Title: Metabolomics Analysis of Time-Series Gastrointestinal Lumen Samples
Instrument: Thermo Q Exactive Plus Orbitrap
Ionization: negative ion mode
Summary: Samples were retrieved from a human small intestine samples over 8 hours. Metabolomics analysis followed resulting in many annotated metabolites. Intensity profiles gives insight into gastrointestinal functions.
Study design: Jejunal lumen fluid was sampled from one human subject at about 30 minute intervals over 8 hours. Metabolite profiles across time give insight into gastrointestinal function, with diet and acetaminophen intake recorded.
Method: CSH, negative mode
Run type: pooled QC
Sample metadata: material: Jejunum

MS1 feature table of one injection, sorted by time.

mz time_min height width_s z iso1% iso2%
465.3257 3.50 1.5e5 2 - - -
405.3027 3.50 1.1e5 2 - - -
434.8597 3.51 1.1e5 3 - - -
212.1008 3.52 2.2e5 2 - - -
686.5349 3.52 1.7e5 2 - - -
736.5178 3.53 7.2e5 2 1 45 -
135.0343 3.53 2.1e5 4 - - -
212.0480 3.53 1.9e5 8 - - -
297.9965 3.53 1.3e5 3 - - -
268.9004 3.53 1.3e5 6 - - -
694.4649 3.54 4.5e5 3 1 35 -
202.9860 3.54 2.0e5 33 - - -
201.0241 3.55 1.2e5 7 - - -
409.2893 3.55 1.1e5 4 - - -
407.2924 3.56 2.7e5 2 - - -
292.9448 3.56 1.6e5 3 - - -
116.9269 3.56 1.3e5 9 - - -
431.3360 3.56 7.3e5 2 1 25 -
768.5223 3.56 3.1e5 2 1 49 -
143.1061 3.56 2.4e5 28 - - -
794.5531 3.56 1.6e5 2 - - -
209.9333 3.56 1.1e5 4 - - -
212.0583 3.57 6.2e5 21 - - -
397.3306 3.57 3.0e5 2 - - -
156.9958 3.57 1.4e5 4 - - -
820.5089 3.58 2.5e5 3 - - -
712.4908 3.59 3.6e5 3 1 43 -
323.2942 3.59 2.9e5 4 - - -
414.8858 3.59 1.8e5 23 - - -
648.3688 3.59 1.1e5 8 - - -
215.0033 3.59 4.3e5 101 - - -
135.0343 3.59 2.6e5 5 - - -
686.5345 3.60 6.2e5 2 1 46 -
374.8932 3.60 1.7e5 4 - - -
536.3700 3.61 1.2e5 2 - - -
446.2222 3.62 1.2e5 6 - - -
401.3258 3.62 1.1e5 2 - - -
287.9104 3.62 1.3e5 5 - - -
316.9227 3.62 1.0e5 4 - - -
137.0259 3.64 2.5e5 16 - - -
339.3256 3.65 4.3e5 4 1 32 -
135.0342 3.65 2.6e5 6 - - -
212.0516 3.65 2.2e5 9 - - -
394.2615 3.65 2.0e5 2 - - -
794.5539 3.66 5.0e5 2 1 46 -
812.5183 3.66 3.9e5 2 - - -
655.4204 3.66 1.5e5 2 - - -
607.4204 3.66 1.3e5 2 - - -
583.3758 3.66 1.3e5 2 - - -
876.5560 3.66 1.2e5 2 - - -
441.2795 3.66 1.2e5 3 - - -
633.4354 3.67 1.0e6 3 1 43 13
139.0054 3.67 4.4e5 15 - - -
212.0994 3.67 1.9e5 3 - - -
619.4197 3.67 1.7e5 2 - - -
573.4141 3.67 1.3e5 2 - - -
212.0961 3.67 2.9e5 2 - - -
212.0480 3.67 1.5e5 4 - - -
116.9328 3.67 1.1e5 3 - - -
212.1331 3.68 9.8e5 3 1 11 -
396.9293 3.68 2.0e5 19 - - -
769.5004 3.70 1.7e5 2 - - -
744.5228 3.71 8.9e5 3 1 44 16
116.9708 3.72 2.1e5 3 - - -
214.0648 3.72 1.7e5 3 - - -
374.8932 3.72 1.5e5 6 - - -
220.0189 3.72 1.4e5 3 - - -
265.1467 3.72 1.1e5 4 - - -
409.2896 3.73 1.5e5 2 - - -
496.8888 3.73 1.1e5 2 - - -
396.3467 3.73 8.3e5 3 1 29 -
481.3288 3.73 7.8e5 9 1 31 37
439.2818 3.73 4.8e5 5 1 24 34
372.3026 3.73 4.7e5 2 - - -
459.3253 3.73 2.9e5 2 1 37 -
492.3600 3.73 2.2e5 4 - - -
508.3479 3.73 1.9e5 2 - - -
336.3260 3.73 1.7e5 2 - - -
218.0051 3.73 1.5e5 4 - - -
374.2996 3.73 1.4e5 2 - - -
276.9419 3.73 1.3e5 2 - - -
336.9630 3.73 1.2e5 4 - - -
450.3136 3.73 1.1e5 2 - - -
212.0583 3.74 5.8e5 8 - - -
212.0482 3.74 1.8e5 3 - - -
769.5014 3.74 1.7e5 2 - - -
373.3103 3.75 2.0e5 3 - - -
375.3063 3.76 1.1e5 3 - - -
297.1519 3.76 1.1e5 7 - - -
379.2814 3.77 7.0e5 3 - - -
369.2525 3.77 6.4e5 3 1 21 24
643.5684 3.77 6.3e5 3 1 46 -
475.3000 3.77 6.1e5 3 1 28 -
623.5965 3.77 5.5e5 2 - - -
645.5781 3.77 4.6e5 2 1 49 -
411.2726 3.77 3.8e5 3 1 23 -
624.6000 3.77 3.7e5 2 - - -
347.2709 3.77 2.7e5 2 - - -
497.3475 3.77 2.6e5 2 - - -
449.3282 3.77 1.7e5 2 - - -
114.9347 3.77 1.5e5 3 - - -
469.2824 3.77 1.2e5 3 - - -
496.3446 3.78 3.9e5 3 - - -
357.2995 3.78 3.6e5 2 - - -
757.6552 3.78 3.1e5 3 1 65 -
461.2846 3.78 2.8e5 2 - - -
395.2757 3.78 2.6e5 2 - - -
135.0343 3.78 2.2e5 7 - - -
269.2475 3.78 1.7e5 4 - - -
715.6075 3.78 1.6e5 2 - - -
212.1333 3.79 9.4e5 2 - - -
557.3020 3.79 2.0e5 3 - - -
557.4549 3.79 1.7e5 2 - - -
791.5295 3.80 2.5e5 3 1 44 -
445.3520 3.82 3.6e5 4 1 31 -
370.2426 3.83 1.4e5 7 - - -
648.3685 3.83 1.0e5 4 - - -
607.4202 3.84 2.0e5 3 - - -
624.4099 3.84 1.1e5 2 - - -
394.2616 3.84 1.8e5 5 - - -
210.9302 3.85 6.1e5 19 - - -
139.0054 3.85 4.9e5 5 - - -
211.2262 3.85 1.7e5 13 - - -
116.9269 3.85 1.6e5 9 - - -
246.9801 3.85 1.3e5 3 - - -
175.9517 3.85 1.2e5 6 - - -
364.8879 3.85 1.1e5 10 - - -
212.9263 3.86 2.8e5 5 - - -
135.0342 3.86 1.8e5 2 - - -
235.9722 3.86 1.1e5 6 - - -
822.5236 3.86 1.1e5 4 - - -
491.3577 3.87 9.6e5 4 - - -
449.3107 3.87 6.4e5 4 - - -
173.9560 3.87 3.5e5 101 - - -
171.1376 3.87 1.7e5 11 - - -
268.9003 3.87 1.4e5 4 - - -
433.3338 3.88 6.7e5 5 1 37 -
358.1499 3.88 5.7e5 4 1 26 -
293.1748 3.88 4.8e5 4 1 13 -
156.9418 3.88 2.9e5 97 - - -
233.9230 3.88 2.4e5 18 - - -
298.1289 3.88 2.3e5 3 - - -
166.0314 3.88 2.3e5 20 - - -
197.0473 3.88 2.0e5 8 - - -
403.3051 3.88 2.0e5 3 - - -
316.1029 3.88 1.8e5 3 - - -
292.9449 3.88 1.7e5 9 - - -
209.9332 3.88 1.3e5 4 - - -
383.1735 3.88 1.3e5 2 - - -
126.9996 3.88 8.2e5 58 - - -
419.3185 3.88 3.9e5 4 1 33 -
325.1831 3.88 2.6e5 14 - - -
393.2830 3.88 2.3e5 4 1 25 -
492.3605 3.89 3.5e5 4 1 13 -
212.0992 3.89 1.6e5 13 - - -
213.1342 3.89 1.3e5 9 - - -
672.4130 3.89 1.2e5 3 - - -
256.0817 3.89 1.1e5 6 - - -
344.1342 3.89 1.1e5 4 - - -
174.9522 3.90 1.0e6 103 - - -
633.4350 3.90 5.5e5 3 1 46 -
142.0186 3.90 4.2e5 49 - - -
450.3134 3.90 2.1e5 4 - - -
441.2792 3.90 1.6e5 3 - - -
221.1534 3.90 1.2e5 2 - - -
135.0342 3.91 2.0e5 6 - - -
764.5486 3.92 1.7e5 3 1 32 -
212.0146 3.93 9.9e5 2 - - -
409.2433 3.93 1.2e5 4 - - -
116.0238 3.94 1.1e5 2 - - -
796.5236 3.96 2.6e5 2 - - -
474.8520 3.96 1.0e5 3 - - -
287.9104 3.97 1.1e5 3 - - -
913.5817 3.98 3.7e5 2 1 64 -
116.9708 3.98 2.1e5 9 - - -
325.3101 3.99 1.8e5 2 - - -
771.5165 3.99 1.5e5 2 - - -
915.5969 4.00 9.7e5 3 1 56 18
951.5736 4.00 7.4e5 3 1 64 50
720.5229 4.00 2.3e5 3 1 44 -
227.2005 4.01 1.5e5 6 - - -
745.5011 4.02 4.9e5 4 1 38 -
220.0190 4.02 1.5e5 4 - - -
599.4067 4.03 3.0e5 3 1 38 -
135.0342 4.03 2.1e5 7 - - -
370.8672 4.03 1.4e5 8 - - -
240.9444 4.03 1.1e5 5 - - -
442.3965 4.04 1.8e5 3 - - -
414.8858 4.04 1.8e5 13 - - -
714.5659 4.04 1.7e5 2 - - -
212.0582 4.05 7.0e5 49 - - -
212.0516 4.05 2.1e5 18 - - -
660.4457 4.05 1.5e5 3 - - -
344.9290 4.05 1.3e5 6 - - -
491.3576 4.05 7.7e5 4 1 26 6
575.4299 4.05 7.3e5 4 1 40 -
449.3108 4.05 4.4e5 4 1 34 -
767.5293 4.05 3.2e5 3 1 42 -
649.4298 4.05 2.5e5 3 1 25 26
507.3737 4.05 2.1e5 4 1 23 -
445.3523 4.05 2.0e5 3 - - -
152.8515 4.05 2.0e5 3 - - -
386.3415 4.05 1.9e5 2 - - -
394.2614 4.05 1.6e5 4 - - -
418.9115 4.05 1.5e5 8 - - -
199.1692 4.05 1.4e5 8 - - -
638.4257 4.06 8.0e5 4 1 41 -
143.1061 4.06 3.0e5 58 - - -
378.2744 4.06 2.4e5 4 - - -
618.4351 4.06 1.7e5 2 - - -
298.1289 4.06 1.5e5 6 - - -
336.9086 4.06 1.4e5 9 - - -
370.2423 4.06 1.4e5 4 - - -
425.3623 4.06 1.3e5 3 - - -
484.3287 4.06 1.2e5 4 - - -
299.0050 4.07 2.1e5 38 - - -
358.9448 4.07 1.7e5 9 - - -
276.9418 4.07 1.4e5 2 - - -
284.9893 4.07 1.1e5 3 - - -
212.0200 4.08 1.1e6 2 - - -
158.9739 4.08 1.0e6 3 - - -
690.5064 4.08 3.2e5 3 - - -
407.3128 4.08 2.4e5 3 - - -
393.2833 4.08 1.9e5 4 - - -
648.3686 4.08 1.1e5 4 - - -
135.0343 4.09 2.4e5 7 - - -
421.2978 4.09 2.0e5 2 - - -
374.8931 4.10 1.8e5 10 - - -
212.0147 4.10 1.1e6 2 - - -
212.0482 4.10 2.0e5 4 - - -
833.5165 4.11 3.5e5 3 1 62 -
212.0992 4.11 1.9e5 7 - - -
425.3622 4.12 1.3e5 2 - - -
268.9002 4.12 1.1e5 13 - - -
351.3257 4.13 4.2e5 3 1 32 -
201.0242 4.13 1.2e5 16 - - -
211.2266 4.15 1.4e5 5 - - -
118.0282 4.15 1.7e5 13 - - -
716.5218 4.17 1.1e6 3 1 44 15
137.0259 4.17 1.8e5 3 - - -
213.1358 4.17 1.3e5 6 - - -
696.5555 4.18 2.2e5 3 1 60 -
743.5408 4.19 1.6e5 4 - - -
264.0158 4.19 1.1e5 3 - - -
722.4964 4.19 1.6e5 1 - - -
137.0259 4.20 2.3e5 8 - - -
828.5609 4.20 7.5e5 3 1 48 17
297.9964 4.20 1.6e5 8 - - -
287.9104 4.20 1.3e5 2 - - -
767.5293 4.20 1.1e5 2 - - -
226.0897 4.20 1.1e5 2 - - -
212.1337 4.23 7.7e5 2 - - -
515.4083 4.23 1.2e5 3 - - -
613.4224 4.24 6.0e5 3 1 42 32
742.5379 4.24 3.3e5 7 - - -
212.0150 4.25 1.0e6 2 1 15 -
375.3254 4.25 7.4e5 3 1 27 -
411.3020 4.25 1.9e5 3 - - -
157.0855 4.25 1.4e5 3 - - -
637.4666 4.25 3.0e5 3 1 53 -
822.5390 4.25 1.4e5 3 - - -
209.0033 4.25 1.2e5 4 - - -
213.1355 4.28 1.1e5 2 - - -
332.2696 4.28 1.6e5 4 - - -
269.2477 4.28 1.2e5 5 - - -
135.0343 4.30 2.1e5 7 - - -
393.2833 4.30 1.9e5 6 - - -
721.5004 4.30 1.4e5 3 - - -
382.9141 4.30 1.2e5 3 - - -
199.1691 4.30 6.6e5 3 1 9 -
439.2820 4.30 5.7e5 5 1 37 38
142.0187 4.30 3.5e5 19 - - -
445.3522 4.30 2.6e5 4 - - -
396.9293 4.30 2.0e5 37 - - -
373.0091 4.30 1.4e5 12 - - -
426.9319 4.30 1.1e5 9 - - -
139.0054 4.31 4.5e5 10 - - -
419.3182 4.31 2.5e5 5 - - -
403.3051 4.31 2.1e5 4 - - -
220.0189 4.31 1.7e5 9 - - -
465.3249 4.31 1.4e5 4 - - -
559.4004 4.32 6.5e5 3 1 29 -
378.2747 4.32 2.6e5 3 - - -
501.3780 4.32 2.4e5 3 - - -
137.0258 4.32 2.3e5 3 - - -
284.2666 4.32 2.1e5 4 - - -
558.4040 4.32 1.7e5 3 - - -
648.3689 4.32 1.5e5 3 - - -
344.1342 4.32 1.5e5 3 - - -
213.1325 4.32 1.3e5 3 - - -
440.9474 4.32 1.2e5 4 - - -
481.3289 4.32 1.1e6 6 1 36 42
449.3109 4.32 8.1e5 3 1 30 -
545.3850 4.32 4.7e5 3 - - -
433.3339 4.32 3.7e5 4 - - -
507.3759 4.32 3.5e5 3 - - -
339.3257 4.32 2.1e5 2 - - -
370.2425 4.32 1.8e5 6 - - -
334.1054 4.32 1.6e5 3 - - -
298.1289 4.32 1.5e5 7 - - -
230.0478 4.32 1.2e5 6 - - -
359.1517 4.32 1.2e5 2 - - -
175.9516 4.32 1.2e5 3 - - -
146.0232 4.32 1.1e5 9 - - -
508.3725 4.32 1.1e5 4 - - -
672.4140 4.32 1.1e5 3 - - -
156.9958 4.33 1.2e5 4 - - -
121.0278 4.33 1.2e5 3 - - -
344.9291 4.33 1.2e5 3 - - -
366.9923 4.34 1.4e5 3 - - -
508.3476 4.35 1.7e5 6 - - -
381.0079 4.35 1.2e5 4 - - -
212.0200 4.35 1.0e6 4 - - -
381.3724 4.36 3.4e5 5 1 39 -
212.1268 4.37 7.0e5 2 - - -
215.0810 4.37 1.2e5 7 - - -
773.5316 4.37 1.1e5 5 - - -
212.0137 4.37 7.8e5 2 - - -
292.8904 4.39 3.0e5 32 - - -
297.9965 4.39 1.6e5 6 - - -
135.0342 4.39 2.3e5 11 - - -
364.8880 4.39 1.1e5 4 - - -
404.8960 4.39 1.1e5 3 - - -
503.3316 4.41 2.1e5 3 - - -
399.2810 4.41 1.4e5 2 - - -
435.3132 4.42 1.0e6 3 1 27 71
453.3125 4.42 7.0e5 3 1 31 31
463.3420 4.42 4.8e5 3 1 33 -
397.2841 4.42 4.4e5 3 - - -
513.2904 4.42 4.3e5 3 1 29 27
671.5995 4.42 2.6e5 3 - - -
148.1116 4.42 1.7e5 3 - - -
753.5402 4.42 1.4e5 4 - - -
385.3315 4.42 1.3e5 3 - - -
439.3043 4.42 1.3e5 2 - - -
524.3757 4.42 1.2e5 2 - - -
477.3572 4.43 6.1e5 3 1 31 -
407.3129 4.43 2.9e5 3 1 24 -
489.3160 4.43 1.5e5 2 - - -
365.3410 4.45 9.7e5 3 1 27 -
450.3138 4.46 1.2e5 4 - - -
212.0199 4.46 1.0e6 7 - - -
370.8672 4.46 1.2e5 7 - - -
835.5331 4.48 2.7e5 3 1 46 -
748.5531 4.48 1.5e5 2 - - -
211.2255 4.50 2.0e5 2 - - -
213.1355 4.51 1.4e5 8 - - -
788.5430 4.51 1.3e5 3 - - -
712.5351 4.52 6.4e5 4 1 43 -
772.5565 4.52 5.9e5 4 1 43 10
135.0341 4.52 2.1e5 5 - - -
212.0958 4.53 2.0e5 6 - - -
212.0482 4.53 1.9e5 9 - - -
885.5482 4.54 4.0e5 4 1 56 -
212.0993 4.54 2.1e5 4 - - -
156.9795 4.54 1.2e5 7 - - -
242.9842 4.54 1.1e5 3 - - -
213.0209 4.55 1.5e5 9 - - -
116.9708 4.55 2.0e5 20 - - -
139.0054 4.57 3.3e5 7 - - -
212.0210 4.58 6.4e5 3 - - -
226.0896 4.58 1.2e5 4 - - -
212.0141 4.58 1.1e6 2 - - -
137.0259 4.58 1.7e5 11 - - -
212.0514 4.59 2.3e5 5 - - -
814.5596 4.59 2.2e5 3 1 42 -
732.5617 4.60 1.1e5 4 - - -
861.5475 4.60 2.1e5 4 1 61 -
213.0221 4.61 1.3e5 4 - - -
212.9262 4.62 2.7e5 6 - - -
768.5382 4.62 1.3e5 3 - - -
209.9333 4.62 1.1e5 3 - - -
212.0207 4.63 8.1e5 2 - - -
838.5583 4.64 4.0e5 3 1 41 -
146.9643 4.64 1.4e5 6 - - -
409.2434 4.65 1.4e5 2 - - -
287.9103 4.65 1.1e5 3 - - -
126.9996 4.65 7.6e5 22 - - -
135.0342 4.65 2.2e5 11 - - -
744.5531 4.65 1.2e5 3 - - -
139.0054 4.67 4.0e5 4 - - -
373.0091 4.67 1.7e5 6 - - -
213.0203 4.67 1.4e5 11 - - -
137.0259 4.68 2.0e5 6 - - -
775.5959 4.68 1.8e5 2 1 52 -
374.8932 4.69 1.4e5 15 - - -
394.2611 4.69 2.0e5 2 - - -
440.9475 4.69 1.1e5 5 - - -
212.0958 4.70 2.0e5 12 - - -
212.0516 4.71 2.0e5 12 - - -
387.0249 4.71 1.2e5 2 - - -
750.5273 4.72 9.8e5 4 1 43 35
774.5718 4.72 4.8e5 3 1 40 -
714.5506 4.72 3.9e5 3 1 59 -
297.1518 4.72 1.2e5 3 - - -
840.5738 4.72 2.6e5 4 1 53 -
846.6315 4.73 2.0e5 3 1 29 -
211.2264 4.73 1.9e5 7 - - -
212.0141 4.74 1.0e6 5 - - -
135.0343 4.74 2.1e5 4 - - -
